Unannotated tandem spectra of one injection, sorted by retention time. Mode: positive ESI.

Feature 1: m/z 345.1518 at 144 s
ms2:
  136.931: 688
  151.071: 1000
  153.949: 196
  176.063: 384
  178.074: 828
  201.900: 321
  216.964: 325
  226.891: 233
  251.109: 219
  281.199: 184

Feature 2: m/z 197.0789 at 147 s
ms2:
  80.946: 1000
  120.079: 219
  151.895: 580
  179.193: 64

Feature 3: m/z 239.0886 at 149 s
ms2:
  102.033: 301
  126.978: 43
  135.910: 1000
  136.060: 243
  136.076: 91
  153.972: 564
  153.998: 99
  169.135: 217
  169.158: 65
  216.204: 190

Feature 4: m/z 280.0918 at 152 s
ms2:
  92.967: 351
  114.948: 681
  119.036: 1000
  136.060: 585
  214.858: 323
  220.877: 520
  221.018: 391
  241.855: 864
  263.909: 785
  264.105: 761

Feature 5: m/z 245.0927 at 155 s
ms2:
  84.081: 414
  102.093: 1000
  102.134: 65
  128.105: 268
  140.869: 144
  143.982: 322
  148.061: 335
  150.100: 533
  188.903: 567
  194.971: 307

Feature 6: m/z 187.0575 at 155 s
ms2:
  86.095: 763
  90.904: 715
  100.956: 958
  103.955: 1000
  104.002: 68
  143.030: 814
  145.013: 615
  170.110: 643
  184.992: 80

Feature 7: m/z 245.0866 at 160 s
ms2:
  102.089: 116
  113.907: 1000
  113.951: 57
  123.116: 287
  123.154: 31
  127.949: 119
  145.018: 375
  158.173: 232
  186.906: 175
  206.884: 228

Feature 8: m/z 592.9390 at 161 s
ms2:
  79.021: 264
  136.061: 1000
  152.054: 519
  164.058: 242
  407.839: 156
  445.865: 162
  446.884: 269
  536.811: 201
  560.914: 147
  561.892: 257

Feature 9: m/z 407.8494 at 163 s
ms2:
  68.024: 300
  148.060: 1000
  184.070: 398
  233.165: 223
  242.831: 565
  286.867: 204
  312.833: 186
  366.749: 278
  372.296: 223
  407.851: 411

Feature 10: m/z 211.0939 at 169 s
ms2:
  61.084: 156
  72.938: 1000
  98.952: 610
  122.968: 161
  130.162: 162
  174.877: 678
  176.795: 302
  195.150: 313
  211.092: 747

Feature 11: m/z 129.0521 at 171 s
ms2:
  60.985: 505
  60.993: 266
  61.049: 66
  72.938: 344
  85.029: 519
  86.095: 1000
  88.908: 201
  88.981: 663
  90.903: 564
  110.963: 387

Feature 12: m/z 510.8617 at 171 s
ms2:
  88.038: 471
  136.061: 784
  311.118: 509
  359.328: 270
  407.824: 337
  424.797: 270
  438.880: 489
  438.922: 290
  498.657: 243
  510.861: 1000

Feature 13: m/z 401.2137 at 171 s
ms2:
  70.064: 319
  72.080: 774
  84.079: 1000
  113.092: 408
  136.063: 467
  149.069: 463
  211.798: 410
  256.137: 497
  365.799: 311
  383.198: 293

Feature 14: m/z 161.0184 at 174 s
ms2:
  75.019: 1000
  75.034: 180
  75.057: 46
  76.927: 907
  76.943: 207
  88.998: 598
  122.986: 250
  139.933: 84

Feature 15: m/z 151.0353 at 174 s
ms2:
  66.017: 856
  66.934: 84
  67.021: 395
  68.983: 1000
  70.979: 183
  82.041: 157
  110.033: 201
  122.968: 224
  134.891: 226
  135.029: 360

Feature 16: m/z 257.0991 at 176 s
ms2:
  83.049: 376
  86.094: 510
  98.974: 895
  158.987: 266
  184.075: 86
  194.909: 1000
  197.039: 390
  201.855: 401
  202.224: 125
  224.173: 202

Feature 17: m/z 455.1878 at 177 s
ms2:
  150.969: 198
  150.999: 23
  153.050: 39
  178.129: 68
  270.190: 12
  287.815: 164
  371.106: 49
  396.708: 195
  441.359: 34
  455.187: 1000

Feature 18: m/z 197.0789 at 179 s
ms2:
  96.960: 473
  96.986: 58
  97.017: 23
  118.918: 396
  120.953: 57
  123.927: 95
  138.964: 1000
  139.020: 49

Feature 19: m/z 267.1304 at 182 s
ms2:
  81.068: 402
  90.903: 776
  92.049: 702
  99.979: 813
  168.988: 632
  189.040: 777
  193.018: 543
  222.916: 542
  241.841: 922
  267.130: 1000

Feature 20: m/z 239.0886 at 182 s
ms2:
  141.068: 1000
  141.107: 44
  194.975: 168
  218.177: 269

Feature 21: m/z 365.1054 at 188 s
ms2:
  136.062: 692
  178.071: 601
  202.916: 799
  216.162: 159
  216.193: 171
  277.774: 174
  287.956: 203
  310.892: 1000
  350.852: 319
  361.700: 256

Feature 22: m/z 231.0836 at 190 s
ms2:
  84.960: 497
  103.956: 446
  104.052: 896
  114.012: 488
  115.000: 425
  124.988: 328
  128.941: 1000
  130.042: 513
  150.916: 727
  182.935: 491

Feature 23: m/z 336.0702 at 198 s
ms2:
  97.029: 448
  137.062: 410
  171.073: 502
  179.827: 1000
  221.019: 434
  228.823: 498
  231.050: 535
  264.708: 316
  300.892: 880
  322.071: 456

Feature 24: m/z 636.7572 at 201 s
ms2:
  136.063: 561
  180.001: 46
  241.245: 102
  431.971: 136
  448.391: 55
  462.258: 115
  501.713: 268
  538.904: 94
  584.854: 125
  636.752: 1000

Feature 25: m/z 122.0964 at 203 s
ms2:
  62.982: 151
  68.942: 414
  72.936: 89
  73.095: 76
  81.937: 1000
  81.988: 90
  95.953: 467
  95.978: 52
  104.035: 76
  122.095: 887

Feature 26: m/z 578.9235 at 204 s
ms2:
  136.063: 989
  152.068: 902
  240.884: 383
  446.877: 482
  447.835: 387
  459.504: 1000
  487.823: 401
  510.358: 318
  560.908: 786
  561.914: 295

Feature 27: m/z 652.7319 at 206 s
ms2:
  88.084: 306
  136.061: 1000
  217.100: 275
  343.908: 357
  537.677: 453
  556.688: 379
  559.006: 547
  588.630: 321
  596.738: 898
  606.876: 386

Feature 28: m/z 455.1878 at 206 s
ms2:
  136.063: 238
  249.968: 39
  257.112: 65
  277.021: 104
  284.854: 276
  312.048: 55
  393.779: 207
  438.748: 752
  438.840: 45
  455.188: 1000

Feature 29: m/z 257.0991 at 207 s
ms2:
  69.068: 609
  86.061: 1000
  127.990: 330
  138.960: 645
  155.971: 776
  187.215: 175
  198.928: 684
  223.945: 305
  239.907: 496
  249.813: 323

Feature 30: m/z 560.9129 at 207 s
ms2:
  97.031: 487
  233.085: 468
  248.074: 342
  308.869: 247
  446.876: 296
  457.178: 327
  474.867: 197
  481.952: 222
  512.171: 1000
  542.885: 434

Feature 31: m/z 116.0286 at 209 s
ms2:
  71.952: 448
  74.937: 379
  86.019: 1000
  86.058: 37

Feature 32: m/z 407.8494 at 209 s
ms2:
  98.032: 791
  113.034: 956
  166.052: 544
  172.953: 858
  269.836: 721
  289.061: 624
  318.796: 592
  348.853: 1000
  377.147: 805
  380.179: 478

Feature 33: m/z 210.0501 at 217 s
ms2:
  70.065: 495
  70.941: 445
  98.059: 432
  114.097: 622
  120.952: 777
  138.963: 1000
  139.960: 245
  145.910: 292
  194.912: 167
  210.047: 125

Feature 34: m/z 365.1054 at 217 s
ms2:
  129.055: 321
  167.972: 205
  213.134: 45
  241.927: 157
  278.773: 99
  280.801: 274
  286.789: 69
  297.795: 132
  308.751: 209
  365.102: 1000

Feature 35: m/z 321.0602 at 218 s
ms2:
  92.966: 233
  136.061: 1000
  161.849: 189
  165.893: 727
  168.072: 296
  178.071: 613
  188.067: 325
  218.857: 388
  258.840: 197
  274.889: 601

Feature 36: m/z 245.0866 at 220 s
ms2:
  84.958: 990
  84.979: 164
  91.052: 608
  111.980: 174
  122.026: 397
  122.056: 71
  126.030: 312
  172.862: 143
  181.017: 1000
  181.073: 51

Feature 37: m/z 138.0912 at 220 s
ms2:
  68.048: 315
  72.937: 548
  81.936: 151
  93.044: 386
  96.076: 316
  96.939: 346
  106.006: 602
  120.083: 586
  122.058: 418
  138.090: 1000

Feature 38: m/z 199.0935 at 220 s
ms2:
  96.961: 1000
  97.003: 62
  102.091: 728
  107.072: 123
  115.984: 144
  123.118: 322
  129.046: 63
  138.959: 345
  139.004: 65
  140.143: 176

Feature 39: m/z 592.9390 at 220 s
ms2:
  97.027: 265
  136.063: 282
  137.064: 155
  167.914: 138
  185.831: 162
  312.833: 177
  356.953: 291
  461.893: 132
  496.517: 218
  560.912: 1000

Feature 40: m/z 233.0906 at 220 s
ms2:
  84.016: 925
  88.074: 907
  93.973: 1000
  128.009: 562
  134.892: 312
  136.062: 734
  145.047: 775
  191.937: 317
  198.928: 599
  215.090: 630

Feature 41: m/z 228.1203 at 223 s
ms2:
  81.069: 271
  84.958: 644
  117.037: 983
  119.990: 330
  128.104: 903
  152.904: 335
  156.886: 612
  178.096: 659
  182.935: 1000
  188.879: 646

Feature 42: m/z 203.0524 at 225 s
ms2:
  75.044: 703
  85.026: 691
  85.044: 132
  86.031: 1000
  86.057: 108
  92.048: 833
  130.888: 111
  130.922: 520
  130.977: 189
  188.115: 167

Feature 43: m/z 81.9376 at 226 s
ms2:
  63.414: 84
  76.864: 238
  77.020: 83
  81.936: 1000

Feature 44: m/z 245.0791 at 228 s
ms2:
  72.081: 1000
  87.051: 180
  156.866: 194
  174.877: 453
  174.939: 32
  198.929: 312
  210.885: 121
  229.865: 181
  230.196: 127

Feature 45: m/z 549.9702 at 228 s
ms2:
  97.028: 308
  136.061: 1000
  250.097: 89
  318.933: 115
  378.863: 96
  378.895: 206
  391.810: 118
  396.904: 132
  490.836: 69
  513.940: 77

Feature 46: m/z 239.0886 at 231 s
ms2:
  84.044: 366
  120.043: 151
  123.040: 1000
  156.955: 195
  158.900: 792
  168.878: 467
  172.857: 216
  192.881: 488
  201.055: 92
  232.859: 76

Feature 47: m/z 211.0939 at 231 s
ms2:
  83.964: 357
  91.057: 526
  96.063: 711
  114.064: 1000
  152.979: 544
  181.064: 395
  182.938: 956
  182.982: 117
  195.987: 261
  196.133: 435

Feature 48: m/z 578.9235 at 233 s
ms2:
  97.024: 141
  119.033: 174
  136.062: 1000
  428.873: 81
  494.441: 119
  527.803: 155
  534.692: 222
  535.890: 54
  560.917: 75
  561.913: 164

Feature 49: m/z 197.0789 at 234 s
ms2:
  69.070: 1000
  87.963: 514
  102.947: 239
  113.962: 298
  123.969: 565
  131.009: 101
  138.918: 177
  138.965: 494
  179.900: 229
  188.128: 117

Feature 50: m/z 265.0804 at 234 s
ms2:
  131.930: 367
  144.139: 214
  146.859: 137
  172.220: 89
  189.831: 71
  207.868: 625
  212.942: 66
  239.924: 1000
  239.993: 90
  249.100: 586

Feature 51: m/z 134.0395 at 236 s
ms2:
  68.910: 88
  74.932: 378
  75.002: 221
  75.891: 69
  92.899: 1000
  92.940: 66
  116.931: 176
  118.917: 364
  119.032: 851
  121.076: 197

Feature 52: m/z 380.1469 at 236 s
ms2:
  84.958: 563
  130.052: 1000
  132.056: 837
  135.025: 414
  162.019: 473
  165.089: 687
  176.072: 730
  205.002: 525
  207.828: 459
  289.244: 699

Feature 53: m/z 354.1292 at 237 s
ms2:
  91.958: 404
  112.050: 461
  128.033: 1000
  136.059: 461
  136.073: 327
  154.094: 626
  166.057: 316
  237.881: 420
  296.842: 411
  304.810: 703

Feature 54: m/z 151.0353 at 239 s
ms2:
  60.984: 35
  66.020: 579
  66.952: 120
  67.946: 43
  68.982: 1000
  69.982: 228
  77.037: 78
  93.972: 74
  107.957: 113
  135.025: 60

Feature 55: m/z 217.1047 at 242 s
ms2:
  60.043: 918
  83.048: 708
  110.058: 618
  131.971: 1000
  136.932: 396
  155.072: 604
  175.897: 445
  180.918: 373
  182.220: 140
  197.868: 310

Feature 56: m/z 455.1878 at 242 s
ms2:
  117.097: 113
  130.048: 1000
  136.061: 336
  198.172: 64
  341.797: 294
  341.858: 44
  363.783: 671
  389.372: 200
  396.760: 340
  455.185: 807

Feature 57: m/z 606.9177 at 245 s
ms2:
  136.061: 1000
  216.918: 300
  302.068: 412
  407.842: 958
  451.323: 285
  463.869: 393
  479.746: 893
  488.017: 185
  491.500: 820
  561.910: 908

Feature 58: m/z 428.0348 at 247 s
ms2:
  84.079: 551
  86.096: 818
  240.230: 248
  242.045: 278
  288.823: 766
  339.830: 396
  349.316: 313
  370.824: 1000
  376.856: 715
  428.032: 951

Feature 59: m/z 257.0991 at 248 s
ms2:
  86.082: 81
  136.929: 1000
  136.950: 191
  158.926: 647
  158.959: 90
  178.087: 125
  198.929: 464
  200.922: 290
  202.106: 224
  217.936: 482

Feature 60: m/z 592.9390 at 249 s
ms2:
  136.061: 1000
  164.050: 135
  449.920: 117
  475.876: 76
  505.347: 109
  535.898: 114
  542.908: 72
  556.896: 75
  560.913: 336
  562.910: 176

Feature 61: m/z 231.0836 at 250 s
ms2:
  86.094: 821
  115.037: 570
  138.884: 456
  139.983: 398
  156.888: 306
  173.075: 1000
  173.902: 975
  182.936: 348
  202.892: 226
  216.895: 335

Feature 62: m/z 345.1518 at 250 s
ms2:
  97.028: 414
  109.075: 207
  128.105: 559
  136.060: 1000
  160.905: 629
  206.821: 445
  270.838: 220
  296.844: 250
  303.792: 226
  327.850: 300

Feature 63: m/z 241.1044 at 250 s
ms2:
  70.064: 356
  82.917: 153
  132.915: 267
  152.902: 768
  171.977: 199
  185.210: 662
  185.856: 150
  198.111: 1000

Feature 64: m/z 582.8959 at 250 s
ms2:
  72.888: 349
  154.893: 242
  198.836: 112
  374.159: 1000
  395.352: 394
  492.400: 377
  547.906: 508
  573.983: 373

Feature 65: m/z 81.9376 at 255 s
ms2:
  79.941: 801
  79.981: 46
  81.938: 1000

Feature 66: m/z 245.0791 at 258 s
ms2:
  86.097: 555
  96.079: 518
  129.102: 1000
  136.063: 647
  154.071: 298
  160.894: 394
  162.888: 722
  172.866: 392
  226.923: 447
  227.117: 203

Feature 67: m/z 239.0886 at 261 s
ms2:
  94.976: 1000
  95.009: 108
  96.935: 240
  96.945: 149
  126.971: 439
  135.908: 130
  152.904: 306
  152.920: 165
  216.265: 169
  216.899: 596

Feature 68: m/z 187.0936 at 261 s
ms2:
  62.934: 479
  78.950: 384
  84.080: 1000
  84.110: 69
  100.992: 503
  101.030: 31
  115.030: 170
  136.932: 62
  137.041: 121
  174.089: 72

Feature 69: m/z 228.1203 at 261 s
ms2:
  60.067: 169
  84.958: 575
  96.995: 670
  109.942: 220
  112.900: 833
  128.905: 495
  133.039: 88
  136.930: 767
  144.914: 1000
  198.994: 485

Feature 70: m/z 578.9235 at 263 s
ms2:
  97.030: 1000
  137.065: 465
  233.140: 286
  312.055: 225
  382.968: 252
  395.915: 497
  423.656: 863
  436.679: 266
  560.917: 518
  562.317: 290

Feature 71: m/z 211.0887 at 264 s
ms2:
  84.961: 438
  96.959: 352
  97.990: 873
  102.081: 226
  118.920: 583
  120.953: 1000
  138.963: 211
  151.902: 203
  163.074: 217
  164.937: 411

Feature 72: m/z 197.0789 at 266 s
ms2:
  82.012: 321
  84.961: 354
  94.901: 382
  96.959: 466
  113.964: 1000
  126.910: 740
  155.071: 659
  157.957: 664
  158.927: 410
  180.874: 764

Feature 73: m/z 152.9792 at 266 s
ms2:
  60.986: 667
  66.018: 536
  68.017: 1000
  72.078: 674
  81.943: 937
  83.049: 475
  84.959: 419
  85.945: 712
  93.056: 561
  122.966: 370

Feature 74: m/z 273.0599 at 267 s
ms2:
  81.109: 199
  90.977: 424
  112.922: 766
  136.058: 243
  187.061: 392
  196.867: 335
  196.905: 1000
  198.930: 207
  214.943: 856
  228.888: 262

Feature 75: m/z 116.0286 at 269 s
ms2:
  60.985: 323
  62.984: 587
  70.065: 721
  74.929: 1000
  90.902: 945
  109.145: 30

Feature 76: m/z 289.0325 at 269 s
ms2:
  78.099: 95
  113.962: 744
  136.059: 661
  148.056: 1000
  156.890: 216
  170.944: 129
  181.062: 192
  203.200: 240
  232.866: 194
  254.843: 254

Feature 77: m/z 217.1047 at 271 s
ms2:
  83.048: 58
  84.959: 716
  136.930: 931
  136.982: 35
  172.861: 572
  172.888: 122
  178.006: 33
  180.918: 590
  198.930: 1000
  217.105: 565

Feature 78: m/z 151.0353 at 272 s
ms2:
  60.986: 747
  66.019: 819
  68.930: 179
  68.983: 999
  69.983: 806
  70.980: 1000
  103.013: 483
  106.132: 134
  110.006: 377
  120.952: 148

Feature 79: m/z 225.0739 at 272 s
ms2:
  90.974: 381
  96.960: 553
  98.946: 240
  114.948: 82
  116.070: 80
  143.024: 430
  144.061: 83
  151.862: 1000
  174.877: 615
  174.917: 144

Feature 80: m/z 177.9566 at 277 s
ms2:
  61.010: 171
  84.961: 172
  88.963: 260
  95.972: 765
  96.045: 122
  120.953: 424
  132.900: 197
  136.931: 141
  138.963: 1000
  139.962: 368

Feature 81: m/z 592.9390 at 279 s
ms2:
  99.033: 1000
  152.057: 731
  369.706: 149
  369.728: 64
  375.344: 101
  407.881: 146
  411.712: 94
  485.755: 68
  560.909: 821
  561.088: 146

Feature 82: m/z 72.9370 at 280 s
ms2:
  63.092: 1000

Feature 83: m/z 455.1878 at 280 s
ms2:
  69.069: 400
  160.004: 172
  177.063: 75
  299.764: 118
  308.386: 606
  335.772: 117
  335.824: 444
  344.892: 322
  391.950: 133
  455.186: 1000

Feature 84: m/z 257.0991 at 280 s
ms2:
  84.959: 853
  112.991: 400
  133.100: 1000
  133.926: 650
  173.877: 360
  185.036: 507
  198.928: 473
  199.928: 842
  203.076: 362
  257.099: 265

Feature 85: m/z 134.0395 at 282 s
ms2:
  60.987: 700
  73.009: 78
  75.001: 729
  75.046: 35
  86.017: 606
  86.058: 33
  92.901: 1000
  92.945: 44
  93.027: 190
  118.918: 723

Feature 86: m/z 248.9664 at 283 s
ms2:
  105.125: 210
  105.136: 94
  118.919: 545
  136.060: 539
  136.084: 98
  137.044: 815
  152.901: 178
  158.059: 1000
  199.118: 99
  212.946: 645

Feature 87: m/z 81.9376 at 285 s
ms2:
  81.937: 1000

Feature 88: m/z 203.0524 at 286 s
ms2:
  70.979: 591
  83.086: 322
  85.064: 411
  85.083: 61
  88.952: 492
  97.034: 111
  123.041: 54
  147.067: 1000
  147.092: 120
  147.121: 53

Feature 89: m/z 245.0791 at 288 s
ms2:
  100.924: 756
  113.949: 358
  126.875: 380
  128.872: 527
  144.916: 183
  184.153: 232
  188.903: 224
  206.880: 427
  209.868: 224
  218.055: 1000

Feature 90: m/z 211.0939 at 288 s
ms2:
  70.978: 163
  80.050: 1000
  80.089: 28
  96.960: 709
  104.957: 724
  105.001: 28
  122.966: 175
  167.119: 504

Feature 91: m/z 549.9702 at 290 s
ms2:
  131.929: 444
  136.062: 1000
  232.081: 312
  274.926: 247
  355.943: 110
  462.146: 232
  486.580: 448
  513.946: 230
  524.341: 127
  531.971: 141

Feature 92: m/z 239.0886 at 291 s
ms2:
  87.002: 938
  88.978: 642
  107.074: 868
  118.996: 777
  130.023: 340
  134.893: 1000
  150.912: 884
  178.070: 458
  194.879: 348
  221.070: 438

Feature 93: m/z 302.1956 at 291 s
ms2:
  84.028: 427
  136.060: 451
  162.074: 478
  176.870: 369
  178.069: 378
  181.115: 808
  184.166: 785
  219.878: 1000
  272.903: 539
  294.817: 440

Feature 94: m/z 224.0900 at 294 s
ms2:
  96.937: 648
  112.965: 273
  136.930: 608
  137.964: 153
  141.934: 1000
  141.956: 587
  156.887: 132
  164.958: 129
  179.065: 437
  181.080: 581

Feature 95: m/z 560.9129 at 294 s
ms2:
  97.028: 813
  119.056: 806
  136.060: 555
  341.289: 371
  366.915: 266
  408.925: 539
  415.427: 204
  471.235: 1000
  477.439: 213
  518.150: 212

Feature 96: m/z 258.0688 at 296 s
ms2:
  70.039: 247
  105.071: 337
  128.002: 124
  129.879: 454
  143.121: 452
  145.872: 189
  155.996: 732
  183.990: 481
  184.887: 362
  198.931: 1000

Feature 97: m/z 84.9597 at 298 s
ms2:
  68.177: 1000

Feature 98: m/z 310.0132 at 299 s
ms2:
  86.058: 344
  136.062: 344
  202.014: 257
  202.106: 461
  209.869: 341
  216.032: 478
  222.915: 600
  226.015: 1000
  274.039: 236
  276.874: 232

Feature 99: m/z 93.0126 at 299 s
ms2:
  64.934: 50
  67.055: 1000
  67.078: 115

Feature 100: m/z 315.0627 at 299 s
ms2:
  86.097: 655
  136.059: 338
  136.952: 701
  141.993: 1000
  144.011: 629
  182.051: 621
  211.029: 776
  216.029: 324
  234.839: 912
  270.863: 680

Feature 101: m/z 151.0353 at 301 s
ms2:
  60.985: 154
  66.018: 1000
  66.062: 21
  66.985: 151
  68.017: 39
  68.983: 507
  71.072: 33
  80.945: 109
  104.957: 23

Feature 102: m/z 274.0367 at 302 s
ms2:
  72.937: 455
  96.921: 1000
  144.011: 401
  144.026: 294
  156.031: 230
  184.083: 293
  214.910: 585
  226.870: 261
  235.904: 407
  258.060: 520

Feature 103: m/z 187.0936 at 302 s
ms2:
  74.929: 719
  84.959: 685
  86.945: 1000
  86.991: 61
  90.938: 534
  100.956: 70
  101.964: 780
  103.962: 934
  106.041: 168
  148.918: 95

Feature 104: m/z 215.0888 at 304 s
ms2:
  89.023: 1000
  89.062: 71
  101.922: 232
  120.952: 48
  127.862: 619
  127.893: 79
  128.028: 62
  130.025: 335
  180.920: 402
  210.007: 71

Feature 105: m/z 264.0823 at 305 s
ms2:
  74.931: 937
  90.903: 829
  96.936: 1000
  116.931: 498
  127.037: 390
  134.020: 340
  168.915: 622
  229.843: 756
  234.846: 608
  246.882: 364

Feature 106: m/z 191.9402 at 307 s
ms2:
  81.959: 214
  97.991: 245
  107.049: 562
  125.962: 164
  128.940: 281
  132.046: 310
  134.889: 361
  136.059: 268
  152.902: 1000
  180.904: 371

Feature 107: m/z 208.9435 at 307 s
ms2:
  71.928: 354
  139.053: 330
  149.904: 420
  150.908: 1000
  150.957: 149
  156.086: 161
  166.104: 557
  167.915: 417
  179.180: 105
  190.932: 194

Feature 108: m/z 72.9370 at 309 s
ms2:
  63.926: 1000

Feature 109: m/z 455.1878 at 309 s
ms2:
  136.060: 1000
  187.863: 341
  217.081: 427
  360.808: 458
  378.845: 388
  380.805: 156
  383.231: 142
  392.279: 212
  411.753: 545
  455.186: 547

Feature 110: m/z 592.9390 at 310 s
ms2:
  136.061: 1000
  178.069: 203
  213.059: 590
  265.975: 88
  308.170: 152
  398.960: 245
  407.847: 209
  477.762: 560
  540.666: 259
  560.917: 606

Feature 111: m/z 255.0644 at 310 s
ms2:
  84.960: 463
  100.933: 673
  114.962: 374
  128.002: 404
  141.985: 294
  150.023: 300
  181.930: 484
  198.933: 382
  214.913: 1000
  218.880: 499

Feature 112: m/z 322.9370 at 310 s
ms2:
  83.084: 552
  97.025: 347
  137.063: 148
  181.217: 243
  214.847: 495
  217.880: 304
  266.884: 1000
  289.789: 302
  291.109: 185
  297.798: 315

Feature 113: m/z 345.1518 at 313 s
ms2:
  97.937: 529
  136.992: 273
  224.961: 485
  247.855: 272
  274.908: 526
  274.958: 57
  288.858: 209
  290.863: 777
  290.930: 31
  345.149: 1000

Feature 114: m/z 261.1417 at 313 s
ms2:
  69.032: 1000
  84.957: 448
  86.096: 517
  88.952: 768
  110.032: 692
  126.088: 813
  136.061: 730
  151.925: 293
  185.899: 746
  220.859: 614

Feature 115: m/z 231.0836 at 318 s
ms2:
  83.047: 263
  84.960: 716
  85.029: 1000
  100.989: 243
  101.936: 146
  112.901: 281
  146.997: 111
  156.889: 380
  174.892: 223
  231.083: 258

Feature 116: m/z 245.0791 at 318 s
ms2:
  70.981: 1000
  80.920: 417
  131.930: 88
  144.915: 440
  144.939: 84
  159.029: 349
  163.114: 158
  172.864: 648
  173.075: 200
  173.109: 104

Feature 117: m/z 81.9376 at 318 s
ms2:
  81.937: 1000

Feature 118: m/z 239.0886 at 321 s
ms2:
  68.983: 565
  72.935: 417
  84.082: 846
  84.958: 858
  86.987: 1000
  135.094: 64
  151.920: 406
  176.886: 322
  198.932: 867
  223.083: 699

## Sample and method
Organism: Homo sapiens
Acquired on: 6540 Q-TOF LC/MS
Preparation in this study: Intracellular metabolites extracted with cold acetonitrile/water and methanol:ACN:water; HSS T3 C18 reversed-phase UPLC, Agilent 6540 Q-TOF, positive mode, data-dependent MS/MS.
Treatment: IL-12/IL-18 plus anti-CD3/CD28
Material: MAIT cells (CD161+ TCR Va7.2+), intracellular extract
Time: 16 h
Title: Metabolomics Workbench ST001653 - GNPS Mucosal-Associated-Invariant-T (MAIT) cells stimulated with IL-12/IL-12, anti-CD3/CD28 or both for 16 hours
Accession: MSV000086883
